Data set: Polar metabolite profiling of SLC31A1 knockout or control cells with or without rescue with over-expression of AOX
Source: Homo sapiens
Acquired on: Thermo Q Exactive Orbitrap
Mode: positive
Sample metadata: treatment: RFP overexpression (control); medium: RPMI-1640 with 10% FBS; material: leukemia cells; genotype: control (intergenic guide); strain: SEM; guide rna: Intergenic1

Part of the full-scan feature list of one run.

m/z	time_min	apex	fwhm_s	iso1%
386.995	13.72	5.0e4	15	-
432.097	13.72	2.6e4	26	-
394.096	13.72	2.5e4	19	-
255.009	13.78	2.5e4	42	-
419.042	13.80	2.4e4	12	-
249.108	13.85	5.7e4	9	-
714.554	13.85	4.0e4	20	111
231.097	13.85	4.0e4	11	-
857.460	13.85	3.4e4	8	-
171.186	13.85	2.9e4	219	-
857.260	13.85	2.1e4	9	-
401.031	13.88	5.5e4	28	-
779.603	13.88	5.2e4	31	-
396.075	13.91	3.2e4	28	-
779.876	13.91	2.8e4	29	-
70.065	13.93	1.1e5	8	-
560.106	13.93	7.1e4	15	22
343.026	13.93	7.0e4	15	-
169.086	13.93	2.5e4	221	-
321.044	13.96	4.9e4	12	-
779.694	13.96	4.6e4	19	-
714.972	13.96	4.4e4	23	-
281.029	13.96	4.2e4	20	-
565.061	13.96	2.9e4	25	-
211.097	13.96	2.2e4	310	-
175.109	13.98	1.6e5	25	-
175.103	13.98	5.1e4	18	-
478.081	13.98	2.8e4	26	-
199.169	13.98	2.5e4	65	-
465.086	13.98	2.3e4	25	-
75.075	14.01	3.2e4	12	-
489.086	14.01	2.5e4	15	-
73.065	14.01	2.3e4	42	-
127.050	14.01	2.3e4	208	-
293.004	14.01	2.1e4	25	-
175.057	14.03	9.2e4	11	-
175.107	14.03	8.7e4	17	-
714.805	14.03	4.0e4	31	-
627.116	14.03	4.0e4	23	-
238.115	14.03	3.5e4	20	-
87.079	14.03	2.5e4	25	-
431.382	14.03	2.2e4	110	-
175.111	14.06	2.8e5	20	-
185.118	14.06	6.5e4	14	-
218.186	14.06	6.4e4	51	-
187.131	14.06	4.7e4	23	-
235.056	14.06	2.9e4	31	-
175.125	14.09	1.9e5	17	-
219.083	14.09	1.7e5	22	-
175.180	14.09	1.1e5	14	-
179.090	14.09	4.7e4	23	-
229.091	14.09	4.5e4	20	-
74.023	14.09	3.5e4	22	-
779.330	14.09	3.5e4	12	-
219.109	14.09	3.4e4	22	-
460.203	14.09	3.1e4	207	-
150.055	14.09	2.7e4	136	-
371.211	14.09	2.1e4	12	-
175.127	14.11	2.3e5	28	-
184.130	14.11	1.5e5	26	-
138.105	14.11	1.1e5	22	-
175.129	14.11	8.8e4	23	-
175.059	14.11	8.4e4	6	-
175.182	14.11	7.6e4	18	-
185.136	14.11	6.2e4	22	-
75.075	14.11	5.4e4	19	-
241.155	14.11	5.1e4	313	-
175.131	14.11	5.1e4	25	-
779.512	14.11	5.0e4	18	-
213.075	14.11	4.7e4	18	-
714.471	14.11	4.1e4	37	-
73.064	14.11	3.6e4	34	-
214.180	14.11	3.5e4	286	-
119.090	14.11	2.9e4	100	-
175.137	14.11	2.9e4	17	-
172.097	14.11	2.7e4	331	-
186.134	14.11	2.4e4	14	-
70.065	14.14	2.0e5	20	-
253.096	14.14	9.2e4	25	-
714.721	14.14	8.1e4	11	-
227.183	14.14	3.5e4	318	-
484.092	14.14	3.0e4	34	-
245.194	14.14	2.9e4	90	-
192.131	14.14	2.8e4	175	-
142.123	14.14	2.8e4	253	-
115.050	14.14	2.8e4	90	-
227.212	14.14	2.7e4	155	-
122.084	14.14	2.4e4	23	-
130.097	14.16	3.2e5	25	-
116.071	14.16	1.4e5	31	-
207.109	14.16	1.4e5	22	-
184.181	14.16	1.2e5	268	15
139.018	14.16	7.2e4	409	-
185.120	14.16	6.2e4	22	-
157.108	14.16	5.7e4	25	-
159.149	14.16	3.6e4	142	-
391.051	14.16	3.4e4	25	-
156.138	14.16	3.2e4	250	-
198.185	14.16	3.2e4	121	-
133.069	14.16	2.8e4	370	-
827.917	14.16	2.5e4	11	108
180.074	14.16	2.3e4	18	-
72.044	14.16	2.3e4	113	-
382.875	14.16	2.3e4	17	-
151.087	14.16	2.2e4	190	-
167.104	14.19	9.2e4	23	-
185.119	14.19	9.0e4	22	-
434.333	14.19	2.7e4	336	-
168.085	14.19	2.2e4	67	-
263.104	14.19	2.2e4	29	-
245.065	14.19	2.1e4	22	-
111.092	14.21	2.6e5	451	10
212.212	14.21	4.5e4	151	-
198.149	14.21	3.7e4	320	-
123.080	14.21	3.2e4	99	-
82.014	14.21	2.9e4	307	-
185.139	14.21	2.9e4	11	-
617.942	14.21	2.6e4	9	-
237.081	14.21	2.4e4	23	-
195.077	14.21	2.1e4	245	-
210.197	14.24	3.6e4	96	-
153.091	14.24	3.1e4	218	-
185.165	14.24	3.1e4	206	-
185.060	14.24	2.5e4	22	-
102.055	14.27	2.5e5	160	-
521.063	14.27	3.4e4	14	-
147.055	14.27	2.5e4	315	-
97.991	14.27	2.4e4	290	-
159.113	14.29	3.0e4	388	-
198.055	14.29	2.3e4	257	-
211.169	14.32	2.6e4	150	-
118.065	14.32	2.5e4	122	-
491.065	14.32	2.4e4	54	-
575.084	14.37	2.1e4	33	-
229.199	14.39	4.3e4	417	-
136.112	14.39	3.0e4	363	-
249.108	14.39	2.9e4	16	-
277.200	14.39	2.8e4	219	-
827.917	14.39	2.6e4	25	77
531.059	14.42	4.9e4	50	-
526.104	14.45	7.4e4	40	33
209.154	14.45	2.2e4	223	-
256.175	14.47	2.6e4	297	-
509.076	14.47	2.4e4	42	-
273.254	14.47	2.2e4	132	-
230.175	14.47	2.2e4	313	-
553.042	14.47	2.1e4	43	-
193.159	14.50	2.2e4	152	-
419.061	14.52	3.9e4	14	-
181.008	14.52	2.1e4	19	-
189.135	14.55	7.0e4	30	-
496.093	14.55	2.1e4	82	-
124.041	14.58	2.6e4	298	-
284.196	14.60	4.1e4	310	-
200.165	14.60	2.9e4	255	-
456.937	14.65	6.9e4	20	-
296.045	14.71	2.3e4	112	-
311.178	14.73	3.8e4	364	-
295.210	14.76	2.2e4	226	-
257.933	14.78	5.4e4	23	-
237.170	14.78	2.6e4	260	-
289.248	14.83	3.0e4	87	-
262.888	14.86	2.4e4	25	-
152.047	14.99	1.6e5	489	6
294.227	14.99	3.4e4	376	-
125.038	15.02	3.6e4	327	-
168.123	15.02	3.0e4	376	-
436.340	15.02	2.6e4	206	-
505.063	15.04	4.7e4	16	-
234.918	15.12	7.7e4	6	-
142.948	15.12	6.4e4	211	-
221.003	15.12	3.8e4	26	-
249.108	15.12	3.6e4	22	-
181.009	15.12	3.4e4	12	-
498.109	15.15	5.1e4	33	22
503.065	15.15	3.4e4	17	-
155.107	15.20	3.0e4	265	-
798.993	15.20	2.4e4	33	-
828.085	15.27	2.2e4	29	-
174.205	15.30	2.3e4	299	-
160.097	15.33	2.8e4	360	-
208.154	15.35	4.8e4	457	-
315.174	15.38	2.8e4	319	-
714.639	15.53	2.2e4	11	-
300.976	15.56	2.3e4	165	-
338.883	15.58	2.2e4	107	-
828.252	15.64	2.1e4	19	-
261.121	15.66	2.2e4	197	-
709.929	15.69	2.4e4	17	-
400.886	15.74	5.3e4	171	27
165.051	15.74	2.5e4	328	-
255.009	15.79	2.3e4	199	-
280.983	15.95	4.7e4	177	-
552.101	16.00	3.5e4	22	-
391.960	16.00	2.1e4	161	-
557.053	16.02	2.1e4	20	-
182.077	16.13	1.2e5	267	-
334.960	16.13	3.4e4	113	-
183.102	16.13	2.5e4	270	-
193.002	16.13	2.4e4	257	-
370.981	16.15	2.7e4	158	-
388.991	16.23	2.3e4	53	-
311.944	16.26	3.4e4	132	-
250.994	16.26	2.3e4	113	-
141.051	16.28	3.0e4	271	-
293.989	16.31	2.4e4	126	-
256.984	16.34	3.9e4	152	-
220.925	16.34	3.2e4	165	-
346.981	16.36	4.9e4	129	-
183.078	16.36	2.2e4	148	-
176.103	16.41	7.2e4	33	-
298.993	16.41	3.2e4	121	-
353.954	16.44	3.2e4	130	-
180.044	16.46	8.3e4	334	-
352.971	16.52	3.6e4	144	-
335.944	16.54	2.7e4	127	-
215.028	16.54	2.1e4	96	-
200.088	16.54	2.1e4	137	-
154.050	16.57	2.1e4	85	-
274.994	16.59	8.2e4	141	-
221.017	16.62	6.6e4	208	-
293.005	16.62	4.7e4	121	-
710.072	16.65	2.6e4	30	-
163.071	16.67	1.1e5	31	-
367.092	16.72	4.1e4	48	-
597.069	16.75	2.1e4	20	-
378.899	16.78	5.4e4	132	-
304.899	16.78	3.7e4	166	-
239.128	16.78	2.5e4	334	-
322.909	16.80	6.3e4	169	-
575.086	16.80	2.5e4	31	-
440.942	16.83	3.8e4	36	-
257.968	16.85	2.6e4	87	-
72.081	16.88	1.2e5	229	-
496.870	16.90	2.3e4	61	-
375.936	16.93	8.9e4	141	21
452.880	16.96	7.5e4	112	-
158.165	17.03	1.7e5	95	-
393.946	17.09	8.7e4	106	-
278.903	17.11	3.5e4	141	-
198.001	17.14	4.8e4	110	-
244.933	17.14	4.5e4	171	-
197.017	17.19	1.0e5	138	-
203.956	17.19	3.4e4	53	-
709.786	17.19	2.1e4	54	-
351.936	17.24	1.1e5	129	-
216.011	17.27	2.1e4	82	-
297.959	17.29	8.4e4	118	-
390.876	17.29	3.3e4	85	-
218.936	17.29	3.1e4	78	-
219.983	17.29	3.0e4	56	-
257.038	17.29	2.8e4	56	-
233.968	17.29	2.2e4	120	-
321.913	17.29	2.1e4	157	-
237.993	17.32	3.3e4	58	-
78.956	17.32	2.2e4	58	-
315.970	17.35	8.0e4	78	14
122.006	17.35	3.3e4	182	-
374.902	17.37	2.0e5	79	16
239.027	17.37	5.0e4	138	-
418.892	17.37	4.9e4	56	-
135.077	17.37	3.0e4	34	-
163.033	17.37	2.9e4	157	-
438.840	17.40	6.0e4	51	-
273.960	17.40	5.6e4	85	-
120.972	17.40	2.6e4	59	-
160.901	17.40	2.6e4	37	-
360.864	17.40	2.5e4	37	-
300.884	17.40	2.2e4	51	-
422.866	17.42	4.8e4	48	-
344.891	17.42	3.6e4	67	-
296.925	17.45	1.3e5	37	-
378.873	17.45	5.2e4	30	-
140.959	17.45	4.2e4	71	-
119.040	17.45	3.9e4	95	-
340.915	17.45	2.6e4	23	-
143.040	17.47	1.6e5	143	-
186.944	17.47	1.4e5	26	13
164.930	17.47	1.0e5	40	-
362.897	17.47	6.0e4	14	-
202.934	17.47	4.9e4	14	-
266.915	17.47	4.4e4	19	-
400.855	17.47	4.1e4	11	-
137.050	17.47	3.8e4	68	-
528.829	17.47	2.5e4	8	-
196.980	17.47	2.1e4	45	-
161.050	17.50	1.5e5	127	-
226.937	17.50	9.0e4	23	20
218.949	17.50	8.7e4	14	-
179.061	17.50	5.2e4	90	-
266.897	17.50	4.3e4	9	-
322.879	17.50	4.3e4	6	-
300.897	17.50	3.8e4	9	-
204.923	17.50	3.2e4	6	-
462.819	17.50	3.1e4	8	-
268.893	17.50	2.6e4	16	-
240.931	17.50	2.4e4	6	-
308.885	17.50	2.3e4	11	-
146.926	17.50	2.1e4	50	-
358.879	17.53	6.0e4	9	-
464.843	17.53	5.2e4	9	-
396.847	17.53	4.8e4	9	-
193.144	17.53	4.7e4	458	-
398.871	17.53	4.3e4	12	-
570.807	17.53	3.4e4	6	-
160.181	17.55	9.4e4	49	-
89.107	17.58	1.2e5	118	-
205.086	17.58	3.0e4	334	-
136.076	17.58	2.8e4	276	-
202.108	17.58	2.4e4	301	-
245.233	17.58	2.3e4	62	-
124.059	17.58	2.3e4	25	-
192.138	17.58	2.3e4	56	-
124.076	17.58	2.2e4	39	-
112.112	17.60	3.7e4	31	-
139.075	17.60	2.2e4	197	-
208.060	17.63	5.6e4	59	-
110.060	17.63	4.6e4	11	-
73.065	17.63	3.1e4	147	-
140.972	17.68	2.8e5	18	-
123.055	17.68	2.2e5	7	-
425.286	17.68	6.5e4	6	-
709.780	17.70	9.9e4	6	-
149.060	17.70	6.6e4	14	-
84.963	17.73	3.4e5	10	-
329.004	17.75	1.9e5	576	-
235.012	17.75	1.7e5	9	-
226.905	17.75	1.6e5	31	-
79.646	17.75	1.0e5	10	-
689.769	17.78	1.4e5	12	-
381.903	17.80	2.6e5	25	-
678.809	17.80	2.5e5	16	-
739.309	17.80	2.1e5	26	-
332.868	17.80	2.0e5	23	-
550.871	17.80	1.8e5	32	-
318.889	17.80	1.6e5	10	-
146.081	17.80	1.2e5	389	-
845.769	17.80	1.2e5	10	-
88.978	17.80	1.0e5	6	-
168.888	17.80	1.0e5	28	-
123.055	17.82	2.8e5	6	-
655.327	17.82	2.2e5	25	-
812.299	17.82	2.1e5	28	-
294.873	17.82	1.8e5	23	-
248.931	17.82	1.7e5	32	-
70.753	17.82	1.2e5	18	-
91.420	17.82	1.2e5	18	-
169.005	17.82	1.0e5	31	-
72.757	17.82	1.0e5	28	-
420.318	17.82	9.3e4	252	-
186.912	17.82	8.3e4	13	-
340.864	17.85	3.3e5	20	-
939.746	17.85	2.8e5	25	-
298.922	17.85	2.8e5	22	-
466.886	17.85	2.5e5	28	-
510.850	17.85	2.3e5	28	-
781.297	17.85	2.2e5	15	-
779.826	17.85	1.8e5	10	-
209.942	17.85	1.6e5	25	-
731.748	17.85	1.5e5	18	-
79.646	17.85	1.5e5	13	-
170.950	17.87	3.4e5	32	-
896.279	17.87	3.3e5	12	-
128.967	17.87	3.1e5	15	-
302.904	17.87	2.7e5	31	-
870.694	17.87	2.6e5	25	-
398.839	17.87	2.3e5	23	-
72.758	17.87	2.1e5	25	-
837.719	17.87	2.1e5	12	-
275.033	17.87	2.0e5	26	-
70.315	17.87	2.0e5	23	-
413.265	17.87	2.0e5	26	-
994.697	17.87	1.9e5	15	-
660.776	17.87	1.8e5	26	-
930.726	17.87	1.7e5	10	-
877.740	17.87	1.6e5	10	-
77.642	17.87	1.6e5	18	-
292.908	17.87	1.5e5	18	-
991.254	17.87	1.5e5	15	-
484.895	17.87	1.4e5	22	-
273.168	17.87	9.8e4	18	-
711.751	17.90	3.3e5	20	-
889.740	17.90	3.1e5	16	-
823.290	17.90	3.1e5	16	-
728.317	17.90	2.7e5	26	-
770.305	17.90	2.5e5	20	-
751.767	17.90	2.4e5	22	-
824.761	17.90	2.0e5	22	-
75.200	17.90	1.9e5	19	-
317.915	17.90	1.9e5	18	-
382.903	17.90	1.6e5	29	-
747.826	17.90	1.6e5	18	-
88.978	17.90	1.3e5	16	-
355.928	17.90	1.3e5	21	-
77.641	17.90	9.3e4	15	-
462.877	17.92	3.0e5	23	-
897.751	17.92	2.9e5	10	-
213.110	17.92	2.8e5	25	-
709.778	17.92	2.5e5	13	-
835.753	17.92	2.3e5	18	-
